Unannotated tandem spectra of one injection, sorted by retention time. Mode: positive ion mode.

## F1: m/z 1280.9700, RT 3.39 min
-----
(889.324,100%)
(611.297,49%)
(890.440,32%)
(612.334,20%)
(551.257,18%)
(891.458,17%)
(892.502,14%)
(893.410,10%)
(613.273,10%)
(939.066,7%)
(969.598,6%)
(614.397,6%)
(937.693,6%)
(914.573,5%)
(894.546,5%)
(968.440,4%)
(952.834,4%)
-----

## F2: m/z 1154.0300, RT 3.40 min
-----
(891.388,100%)
(1121.652,96%)
(1120.527,81%)
(892.389,70%)
(913.445,55%)
(1122.557,46%)
(874.551,40%)
(959.307,40%)
(1094.420,38%)
(1095.536,36%)
(1055.261,31%)
(1135.787,27%)
(842.072,27%)
(968.624,27%)
(1137.050,26%)
(1042.803,25%)
(875.336,25%)
(865.518,23%)
(740.401,22%)
(872.691,22%)
(844.140,22%)
(1116.610,19%)
-----

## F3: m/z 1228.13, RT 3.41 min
-----
(890.474,100%)
(889.264,70%)
(891.549,60%)
(611.304,46%)
(612.318,45%)
(892.524,29%)
(1195.752,22%)
(1209.052,18%)
(1194.714,18%)
(613.317,18%)
(905.451,14%)
(553.392,14%)
(887.585,12%)
(950.512,12%)
(1167.569,10%)
(895.084,10%)
(1021.910,9%)
(896.564,9%)
(918.898,9%)
(1192.311,8%)
(893.577,8%)
(749.255,8%)
-----

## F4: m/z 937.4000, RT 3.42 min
-----
(905.411,100%)
(627.302,76%)
(659.244,59%)
(658.232,23%)
(572.308,17%)
(657.214,17%)
(660.268,11%)
(819.489,10%)
(904.790,10%)
(850.432,9%)
(628.373,7%)
(631.283,5%)
(599.295,5%)
(641.411,5%)
-----

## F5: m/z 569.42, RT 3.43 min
-----
(476.366,100%)
(477.434,55%)
(551.559,47%)
(209.075,11%)
(415.350,11%)
(429.354,10%)
(175.129,9%)
(411.352,9%)
(275.002,7%)
(550.629,7%)
(221.091,7%)
(459.411,7%)
(283.199,7%)
(197.119,6%)
(183.124,6%)
(285.297,6%)
(173.189,6%)
(337.220,6%)
(263.169,6%)
(533.465,6%)
(345.352,6%)
(259.188,6%)
-----

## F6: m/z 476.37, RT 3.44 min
-----
(459.387,100%)
(458.416,85%)
(272.297,84%)
(323.299,72%)
(461.494,68%)
(443.426,67%)
(187.110,64%)
(253.175,62%)
(370.322,60%)
(185.088,58%)
(197.206,55%)
(171.125,46%)
(157.113,42%)
(225.136,36%)
(175.192,36%)
(223.209,35%)
(219.093,33%)
(159.084,32%)
(355.345,32%)
(145.081,30%)
(211.153,30%)
(213.097,30%)
-----

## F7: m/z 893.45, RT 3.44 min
-----
(613.254,100%)
(614.212,54%)
(581.248,30%)
(615.265,25%)
(612.503,25%)
(553.264,19%)
(582.244,15%)
(554.258,12%)
(583.292,8%)
(555.219,6%)
-----

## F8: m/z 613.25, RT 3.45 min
-----
(581.284,100%)
(553.279,76%)
(582.258,34%)
(554.306,28%)
(479.279,12%)
(580.434,8%)
(480.259,6%)
-----

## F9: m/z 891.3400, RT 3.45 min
-----
(613.284,100%)
(553.293,38%)
(581.187,37%)
(612.372,32%)
(611.254,8%)
(831.342,5%)
-----

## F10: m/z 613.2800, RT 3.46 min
-----
(581.296,100%)
(553.251,87%)
(479.243,18%)
(580.456,16%)
(552.271,7%)
(582.292,4%)
-----

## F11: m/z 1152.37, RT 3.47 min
-----
(1118.544,100%)
(1119.560,97%)
(1120.478,75%)
(891.265,69%)
(892.459,66%)
(1134.905,57%)
(938.579,56%)
(873.330,50%)
(1090.677,45%)
(957.012,40%)
(903.263,33%)
(1106.849,33%)
(1132.848,33%)
(643.457,33%)
(957.649,32%)
(874.375,31%)
(1116.763,29%)
(658.818,27%)
(863.524,26%)
(996.618,26%)
(1021.951,25%)
(1095.604,25%)
-----

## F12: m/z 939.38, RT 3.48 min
-----
(905.338,100%)
(627.266,91%)
(659.278,90%)
(906.384,78%)
(628.264,48%)
(660.277,41%)
(907.404,40%)
(629.278,25%)
(658.199,20%)
(819.536,16%)
(661.275,15%)
(572.268,15%)
(820.464,11%)
(573.372,8%)
(850.483,7%)
(641.348,6%)
(851.462,6%)
(541.361,5%)
(821.575,5%)
(599.259,5%)
-----

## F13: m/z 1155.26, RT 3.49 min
-----
(1122.583,100%)
(1121.836,94%)
(1095.210,70%)
(876.405,50%)
(1136.498,48%)
(913.594,47%)
(1121.164,47%)
(1119.749,46%)
(877.181,38%)
(959.347,37%)
(960.510,34%)
(891.420,34%)
(990.509,32%)
(1137.430,30%)
(1123.511,29%)
(873.038,27%)
(875.260,26%)
(641.481,25%)
(901.586,25%)
(1092.113,25%)
(914.467,25%)
(892.674,23%)
-----

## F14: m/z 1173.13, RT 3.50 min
-----
(891.396,100%)
(613.269,25%)
(890.568,23%)
(553.368,19%)
(937.408,19%)
(889.393,19%)
(936.369,16%)
(913.587,14%)
(612.235,11%)
(977.392,11%)
(895.438,10%)
(1139.709,10%)
(893.484,9%)
(894.294,9%)
(581.256,8%)
(892.600,8%)
(659.255,7%)
(905.239,7%)
(1112.942,7%)
(658.264,6%)
(611.337,6%)
(1140.622,5%)
-----

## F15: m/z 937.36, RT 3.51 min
-----
(627.264,100%)
(905.315,93%)
(659.291,72%)
(658.383,32%)
(657.322,24%)
(572.226,22%)
(819.532,18%)
(850.540,10%)
(599.363,8%)
(660.242,8%)
(641.421,7%)
(541.309,7%)
(631.394,6%)
(628.325,6%)
-----

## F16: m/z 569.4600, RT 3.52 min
-----
(476.330,100%)
(477.347,65%)
(551.497,61%)
(415.380,14%)
(550.803,14%)
(209.153,12%)
(429.322,11%)
(411.427,10%)
(175.048,10%)
(533.480,9%)
(459.457,9%)
(323.238,9%)
(223.119,8%)
(416.347,8%)
(275.229,8%)
(219.096,7%)
(363.392,7%)
(197.036,7%)
(357.369,6%)
(221.062,6%)
(317.260,6%)
(359.315,6%)
-----

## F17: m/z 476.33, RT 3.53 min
-----
(239.156,100%)
(458.479,92%)
(175.119,90%)
(323.272,84%)
(443.461,83%)
(461.308,82%)
(187.118,76%)
(370.357,70%)
(459.421,68%)
(173.092,65%)
(272.238,60%)
(159.066,59%)
(197.164,53%)
(271.250,52%)
(199.036,49%)
(270.179,47%)
(225.177,45%)
(253.241,41%)
(183.223,40%)
(355.414,38%)
(257.279,35%)
(273.220,33%)
-----

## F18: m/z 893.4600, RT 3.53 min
-----
(613.286,100%)
(614.287,51%)
(581.273,27%)
(615.252,22%)
(612.493,22%)
(553.311,18%)
(582.292,13%)
(554.233,12%)
(583.291,7%)
(555.271,7%)
-----

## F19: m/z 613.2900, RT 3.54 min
-----
(581.260,100%)
(553.249,84%)
(582.273,45%)
(554.245,40%)
(479.238,15%)
(480.266,8%)
(580.232,7%)
(481.249,4%)
-----

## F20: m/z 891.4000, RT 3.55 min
-----
(613.237,100%)
(612.441,46%)
(553.252,35%)
(581.321,34%)
(611.314,15%)
(614.244,11%)
(831.424,5%)
(554.291,5%)
(582.268,4%)
-----

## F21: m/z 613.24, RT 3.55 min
-----
(581.286,100%)
(553.247,91%)
(479.237,18%)
(580.467,16%)
(552.237,15%)
(554.376,9%)
(582.259,9%)
(480.273,5%)
-----

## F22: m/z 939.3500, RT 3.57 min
-----
(627.287,100%)
(659.274,82%)
(905.371,78%)
(906.362,61%)
(628.305,50%)
(660.222,45%)
(658.476,31%)
(907.389,28%)
(629.296,25%)
(819.477,20%)
(661.242,17%)
(820.516,14%)
(641.322,12%)
(572.305,12%)
(573.331,8%)
(642.325,8%)
(850.474,7%)
(541.276,7%)
(851.470,5%)
(631.372,5%)
(599.236,5%)
(574.312,5%)
-----

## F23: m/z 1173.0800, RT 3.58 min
-----
(891.402,100%)
(890.597,33%)
(613.280,27%)
(936.522,26%)
(889.795,20%)
(892.331,16%)
(977.652,15%)
(612.171,15%)
(895.177,13%)
(553.229,13%)
(937.319,11%)
(959.519,11%)
(611.218,10%)
(893.932,9%)
(627.330,8%)
(905.680,8%)
(960.556,8%)
(1140.630,8%)
(913.195,8%)
(914.516,7%)
(1141.474,7%)
(659.399,7%)
-----

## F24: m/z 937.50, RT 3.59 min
-----
(627.214,100%)
(659.227,79%)
(905.333,69%)
(658.224,25%)
(572.299,19%)
(660.231,18%)
(819.494,18%)
(657.278,17%)
(628.263,16%)
(641.314,14%)
(850.407,10%)
(599.289,8%)
(631.276,7%)
(541.285,7%)
(573.398,5%)
(851.455,5%)
-----

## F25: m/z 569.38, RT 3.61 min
-----
(476.411,100%)
(477.474,50%)
(551.485,40%)
(209.204,9%)
(429.474,9%)
(550.539,8%)
(415.453,8%)
(175.085,7%)
(411.436,7%)
(223.200,6%)
(197.124,6%)
(183.108,6%)
(363.369,6%)
(337.170,5%)
(533.507,5%)
(221.185,5%)
(459.516,5%)
(187.092,5%)
(323.312,5%)
(331.360,5%)
(265.269,5%)
(417.359,5%)
-----

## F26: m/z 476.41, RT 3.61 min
-----
(459.560,100%)
(458.415,87%)
(239.235,67%)
(270.083,52%)
(323.179,48%)
(370.344,45%)
(272.207,39%)
(173.080,38%)
(461.365,37%)
(187.078,37%)
(443.442,37%)
(159.132,35%)
(171.122,33%)
(271.181,32%)
(145.078,32%)
(211.196,29%)
(265.300,27%)
(283.164,27%)
(197.086,26%)
(225.148,25%)
(310.242,25%)
(355.398,23%)
-----

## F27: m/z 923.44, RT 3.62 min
-----
(879.327,100%)
(601.274,81%)
(645.262,80%)
(600.314,67%)
(644.412,46%)
(627.241,44%)
(643.263,21%)
(558.248,19%)
(611.172,19%)
(514.204,17%)
(541.244,15%)
(836.343,13%)
(646.338,13%)
(819.477,13%)
(905.353,12%)
(612.300,12%)
(880.532,11%)
(602.298,10%)
(573.317,8%)
(642.340,7%)
(613.342,5%)
(617.255,5%)
-----

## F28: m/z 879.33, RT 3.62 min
-----
(600.329,100%)
(601.260,55%)
(792.624,16%)
(514.372,16%)
(527.263,5%)
(573.415,4%)
-----

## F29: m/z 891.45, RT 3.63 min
-----
(613.275,100%)
(612.463,39%)
(581.199,33%)
(553.283,32%)
(611.337,20%)
(614.354,20%)
(582.278,14%)
(554.281,11%)
(831.354,5%)
-----

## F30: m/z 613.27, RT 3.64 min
-----
(581.244,100%)
(553.267,79%)
(552.460,21%)
(479.226,18%)
(580.194,11%)
(554.334,7%)
(582.336,7%)
-----

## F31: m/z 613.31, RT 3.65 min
-----
(552.293,100%)
(553.264,85%)
(581.269,54%)
(580.236,23%)
(554.181,23%)
(479.219,21%)
(582.339,17%)
(480.224,15%)
(551.372,7%)
(595.228,6%)
(357.084,6%)
(481.304,6%)
(536.266,5%)
(539.285,4%)
-----

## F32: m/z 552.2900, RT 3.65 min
-----
(496.279,100%)
(495.216,81%)
(506.260,52%)
(525.290,36%)
(524.258,31%)
(497.315,30%)
(480.281,29%)
(453.279,28%)
(510.251,22%)
(507.240,19%)
(494.268,19%)
(523.211,18%)
(493.212,17%)
(454.332,16%)
(511.229,14%)
(509.406,11%)
(481.253,10%)
(508.263,9%)
(455.275,8%)
(479.191,8%)
(465.286,7%)
(505.169,5%)
-----

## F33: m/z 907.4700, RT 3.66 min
-----
(627.268,100%)
(611.307,66%)
(628.293,60%)
(629.259,39%)
(889.326,16%)
(877.497,9%)
(878.480,9%)
(612.258,5%)
(630.241,4%)
(846.597,4%)
-----

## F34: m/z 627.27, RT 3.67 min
-----
(599.248,100%)
(600.236,51%)
(567.303,40%)
(539.239,23%)
(568.290,23%)
(595.212,21%)
(540.320,11%)
(596.244,9%)
(523.309,7%)
(578.365,4%)
(609.179,4%)
-----

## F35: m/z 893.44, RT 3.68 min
-----
(613.324,100%)
(614.244,47%)
(581.314,23%)
(615.209,19%)
(612.481,19%)
(553.301,17%)
(582.318,14%)
(554.261,11%)
(583.279,7%)
(555.261,6%)
-----

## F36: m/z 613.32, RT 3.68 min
-----
(581.177,100%)
(553.280,80%)
(582.333,43%)
(554.340,35%)
(479.229,12%)
(480.220,8%)
(552.326,5%)
-----

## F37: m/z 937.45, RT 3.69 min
-----
(627.289,100%)
(659.207,88%)
(905.360,64%)
(658.219,29%)
(641.321,27%)
(572.268,22%)
(819.460,21%)
(660.274,20%)
(628.293,17%)
(657.251,14%)
(850.440,11%)
(599.286,9%)
(541.255,7%)
(573.388,6%)
(919.272,6%)
(851.559,6%)
(631.354,5%)
-----

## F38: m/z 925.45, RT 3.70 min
-----
(879.378,100%)
(601.240,96%)
(645.233,89%)
(880.383,70%)
(600.308,61%)
(602.220,52%)
(646.219,49%)
(627.237,36%)
(881.394,31%)
(628.312,22%)
(644.395,21%)
(647.207,21%)
(603.275,18%)
(905.340,13%)
(558.255,12%)
(819.565,11%)
(514.295,10%)
(559.243,10%)
(836.521,9%)
(629.416,9%)
(906.350,8%)
(515.285,7%)
-----

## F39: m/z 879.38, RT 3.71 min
-----
(600.262,100%)
(601.253,70%)
(792.538,19%)
(514.242,18%)
(602.280,7%)
(793.624,7%)
(527.419,5%)
(611.397,4%)
(573.272,4%)
-----

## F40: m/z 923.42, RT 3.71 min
-----
(879.364,100%)
(601.279,82%)
(645.241,81%)
(600.291,74%)
(627.275,45%)
(644.434,39%)
(558.293,22%)
(514.309,20%)
(541.247,16%)
(836.441,14%)
(905.407,13%)
(643.288,13%)
(819.506,12%)
(611.271,10%)
(646.232,8%)
(573.348,7%)
(880.337,6%)
(617.312,6%)
(612.222,5%)
(602.318,5%)
(642.267,5%)
-----

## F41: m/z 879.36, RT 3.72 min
-----
(600.311,100%)
(601.363,47%)
(514.314,21%)
(792.524,15%)
(611.357,5%)
(541.126,5%)
(573.288,4%)
-----

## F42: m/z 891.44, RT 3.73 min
-----
(613.259,100%)
(611.256,49%)
(612.310,45%)
(553.234,32%)
(581.298,29%)
(614.232,10%)
(582.374,6%)
(554.260,6%)
-----

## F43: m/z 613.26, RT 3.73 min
-----
(581.276,100%)
(553.235,97%)
(552.222,51%)
(479.191,18%)
(580.251,15%)
(582.283,7%)
(554.294,6%)
-----

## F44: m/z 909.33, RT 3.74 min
-----
(611.317,100%)
(612.276,55%)
(629.275,36%)
(890.321,30%)
(613.274,26%)
(889.316,25%)
(630.242,17%)
(628.460,14%)
(891.323,6%)
(631.216,5%)
-----

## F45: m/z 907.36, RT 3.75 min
-----
(611.286,100%)
(627.302,52%)
(628.262,36%)
(629.225,28%)
(889.221,24%)
(877.501,6%)
(612.269,4%)
(878.524,4%)
(626.695,4%)
-----

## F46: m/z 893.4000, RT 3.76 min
-----
(613.255,100%)
(614.220,49%)
(581.234,22%)
(615.223,20%)
(612.260,18%)
(553.264,17%)
(582.295,12%)
(554.284,10%)
(583.293,6%)
(555.393,5%)
-----

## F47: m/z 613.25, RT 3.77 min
-----
(581.288,100%)
(553.288,92%)
(554.299,39%)
(582.384,36%)
(552.472,14%)
(479.233,14%)
(580.249,9%)
(480.204,7%)
-----

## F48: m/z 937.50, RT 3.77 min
-----
(627.246,100%)
(659.197,78%)
(905.297,41%)
(641.253,37%)
(658.234,27%)
(572.343,19%)
(819.545,16%)
(660.277,14%)
(657.216,13%)
(628.287,10%)
(599.321,9%)
(850.497,9%)
(541.254,8%)
(631.215,8%)
(919.475,5%)
(642.331,4%)
-----

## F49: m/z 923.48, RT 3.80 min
-----
(879.338,100%)
(601.255,81%)
(645.173,79%)
(600.309,71%)
(627.287,38%)
(644.242,25%)
(514.330,19%)
(558.306,17%)
(611.264,17%)
(646.271,16%)
(880.467,14%)
(541.179,13%)
(643.295,13%)
(836.413,13%)
(602.214,12%)
(905.388,11%)
(819.544,10%)
(612.307,9%)
(613.308,7%)
(573.302,7%)
(559.335,5%)
(792.616,5%)
-----

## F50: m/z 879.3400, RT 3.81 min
-----
(600.250,100%)
(601.244,55%)
(514.248,15%)
(792.468,11%)
(573.402,5%)
(527.340,5%)
-----

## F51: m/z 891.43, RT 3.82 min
-----
(613.255,100%)
(611.315,94%)
(612.298,70%)
(581.248,28%)
(553.324,25%)
(614.230,4%)
-----

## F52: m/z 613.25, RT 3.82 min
-----
(553.277,100%)
(581.245,90%)
(552.274,76%)
(479.280,17%)
(580.259,15%)
(536.289,5%)
(480.306,4%)
-----

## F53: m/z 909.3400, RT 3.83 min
-----
(611.318,100%)
(612.287,62%)
(629.301,36%)
(890.332,33%)
(613.315,27%)
(889.363,26%)
(628.483,15%)
(630.231,14%)
(891.427,6%)
(631.223,5%)
-----

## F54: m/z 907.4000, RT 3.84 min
-----
(611.276,100%)
(627.254,50%)
(628.231,32%)
(629.210,28%)
(889.329,22%)
-----

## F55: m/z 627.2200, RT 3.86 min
-----
(599.266,100%)
(595.281,23%)
(567.242,22%)
(539.240,12%)
(523.149,7%)
(609.235,7%)
(596.341,5%)
-----

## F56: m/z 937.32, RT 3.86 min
-----
(627.319,100%)
(659.247,82%)
(658.396,54%)
(641.259,37%)
(905.279,36%)
(657.378,26%)
(572.379,24%)
(819.605,14%)
(599.296,12%)
(850.345,12%)
(631.274,8%)
(541.326,7%)
(656.431,6%)
(919.245,5%)
(626.216,4%)
-----

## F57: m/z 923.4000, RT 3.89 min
-----
(879.369,100%)
(645.259,82%)
(601.289,81%)
(600.290,70%)
(644.422,45%)
(627.300,43%)
(611.261,37%)
(612.266,23%)
(643.310,21%)
(558.300,20%)
(514.310,18%)
(836.435,15%)
(905.412,12%)
(541.362,11%)
(819.458,10%)
(613.350,9%)
(889.362,9%)
(890.378,7%)
(642.288,7%)
(573.291,7%)
(646.158,5%)
(792.492,4%)
-----

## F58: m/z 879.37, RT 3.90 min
-----
(600.299,100%)
(601.253,55%)
(792.488,18%)
(514.341,18%)
(573.236,7%)
(527.389,4%)
(611.321,4%)
-----

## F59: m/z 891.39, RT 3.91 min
-----
(613.262,100%)
(611.288,90%)
(612.274,77%)
(581.216,26%)
(553.362,24%)
(614.281,6%)
-----

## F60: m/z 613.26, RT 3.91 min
-----
(552.156,100%)
(553.272,97%)
(581.264,85%)
(580.224,18%)
(479.255,18%)
(536.248,6%)
(480.230,5%)
-----

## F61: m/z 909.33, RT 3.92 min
-----
(611.296,100%)
(612.272,52%)
(629.257,47%)
(890.292,39%)
(889.317,33%)
(613.289,23%)
(628.445,22%)
(630.210,21%)
(891.372,7%)
(631.218,6%)
-----

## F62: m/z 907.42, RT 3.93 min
-----
(611.289,100%)
(627.288,90%)
(628.303,61%)
(629.259,49%)
(889.294,33%)
(630.316,6%)
(612.353,5%)
(578.225,4%)
-----

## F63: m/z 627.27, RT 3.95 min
-----
(599.283,100%)
(595.228,18%)
(600.341,14%)
(567.226,13%)
(578.228,8%)
(596.244,7%)
(539.239,6%)
(523.344,6%)
(609.236,6%)
(568.328,4%)
-----

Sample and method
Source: Prochlorococcus marinus
Acquired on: LTQ XL
Preparation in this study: Total lipid extract of culture; LTQ XL mass spectrometry, positive ion mode.
Extract: total lipid extract
Strain: MIT 9215
Method: LTQ XL, positive mode
Material: culture cells
Dataset: Prochlorococcus marinus str. MIT 9215 TLE positive mode
Accession: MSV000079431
